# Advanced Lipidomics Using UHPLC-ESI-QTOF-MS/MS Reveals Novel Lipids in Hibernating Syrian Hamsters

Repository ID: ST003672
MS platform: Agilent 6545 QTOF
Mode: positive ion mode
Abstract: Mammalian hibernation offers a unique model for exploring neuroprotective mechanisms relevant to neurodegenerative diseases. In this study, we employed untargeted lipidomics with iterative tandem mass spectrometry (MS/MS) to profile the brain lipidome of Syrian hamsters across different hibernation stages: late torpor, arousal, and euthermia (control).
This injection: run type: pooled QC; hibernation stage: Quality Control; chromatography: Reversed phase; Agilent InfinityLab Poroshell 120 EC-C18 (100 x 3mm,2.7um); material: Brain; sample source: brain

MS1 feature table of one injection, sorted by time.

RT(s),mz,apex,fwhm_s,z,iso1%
713,586.540,2.7e3,4,-,-
713,591.495,2.6e3,5,-,-
713,675.531,1.6e3,7,-,-
713,1534.152,1.5e3,4,-,-
713,794.548,1.4e3,4,-,-
713,700.571,1.4e3,29,-,-
713,672.529,1.4e3,57,-,-
714,930.661,7.9e3,7,1,57
714,825.621,7.2e3,8,-,-
714,313.274,3.7e3,5,-,-
714,516.418,3.6e3,37,-,-
714,846.606,3.4e3,5,-,-
714,870.628,3.1e3,14,1,47
714,946.655,2.6e3,8,-,-
714,770.604,1.9e3,7,-,-
714,933.637,1.5e3,5,-,-
714,906.619,1.4e3,6,-,-
714,904.646,1.4e3,4,-,-
714,888.646,1.3e3,6,-,-
714,453.398,1.2e3,418,-,-
714,552.534,1.2e3,6,-,-
715,665.460,7.5e3,24,1,17
715,641.590,5.4e3,23,-,-
715,749.530,4.3e3,4,-,-
715,821.666,3.9e3,4,-,-
715,339.290,3.4e3,4,-,-
715,859.626,2.6e3,15,-,-
715,856.733,2.5e3,4,-,-
715,523.510,2.3e3,14,-,-
715,361.274,1.9e3,6,-,-
715,641.508,1.8e3,32,-,-
715,654.602,1.7e3,21,-,-
715,823.512,1.4e3,15,1,65
715,752.659,1.3e3,16,-,-
715,867.592,1.2e3,8,-,-
715,746.564,1.0e3,7,-,-
716,643.527,7.6e3,6,-,-
716,642.582,5.4e3,6,1,46
716,522.597,4.6e3,24,1,48
716,625.517,3.4e3,4,-,-
716,636.639,2.6e3,6,-,-
716,785.619,1.8e3,8,-,-
716,699.592,1.0e3,11,-,-
717,767.653,3.8e3,10,1,37
718,917.668,8.0e3,4,1,48
718,581.561,7.9e3,34,-,-
718,695.675,5.6e3,5,-,-
718,625.608,2.0e3,8,-,-
718,694.631,1.2e3,6,-,-
719,812.614,7.4e3,7,-,-
719,932.676,4.1e3,12,1,61
719,858.622,3.9e3,17,-,-
719,540.534,3.0e3,10,1,33
719,551.632,1.9e3,25,-,-
719,659.506,1.7e3,6,-,-
719,753.636,1.5e3,8,-,-
719,713.568,1.2e3,7,-,-
719,169.967,1.1e3,18,-,-
720,858.669,8.0e3,4,1,50
720,796.583,7.2e3,4,1,58
720,609.585,5.8e3,4,-,-
720,766.573,4.7e3,6,-,-
720,920.637,4.5e3,6,1,56
720,583.565,3.8e3,4,-,-
720,854.599,3.8e3,7,1,50
720,788.555,2.4e3,9,-,-
720,880.607,2.1e3,12,-,-
720,743.617,1.3e3,34,-,-
721,825.686,6.7e3,5,-,-
721,855.704,6.3e3,5,-,-
721,792.589,5.2e3,4,-,-
721,892.675,3.5e3,5,1,54
721,740.641,1.7e3,25,-,-
721,571.429,1.1e3,5,-,-
721,637.586,1.0e3,7,-,-
722,654.650,7.6e3,4,-,-
722,550.628,4.6e3,25,-,-
722,852.586,4.4e3,5,-,-
722,826.633,4.4e3,4,-,-
722,755.615,3.4e3,28,-,-
722,894.620,2.9e3,24,-,-
722,680.479,2.4e3,24,-,-
722,729.617,1.8e3,8,-,-
722,741.638,1.6e3,25,-,-
722,715.589,1.2e3,20,-,-
723,916.682,6.0e3,4,-,-
723,622.613,3.2e3,6,-,-
723,600.470,3.2e3,416,1,41
723,737.539,2.6e3,14,1,42
723,643.597,2.4e3,6,-,-
723,585.445,2.3e3,19,1,50
723,853.663,2.1e3,4,-,-
723,853.717,1.6e3,5,-,-
723,360.362,1.6e3,422,-,-
723,568.546,1.1e3,12,-,-
723,711.591,1.1e3,5,-,-
723,298.346,1.1e3,27,-,-
724,856.730,6.8e3,4,1,58
724,868.678,6.8e3,8,-,-
724,764.574,6.3e3,10,1,43
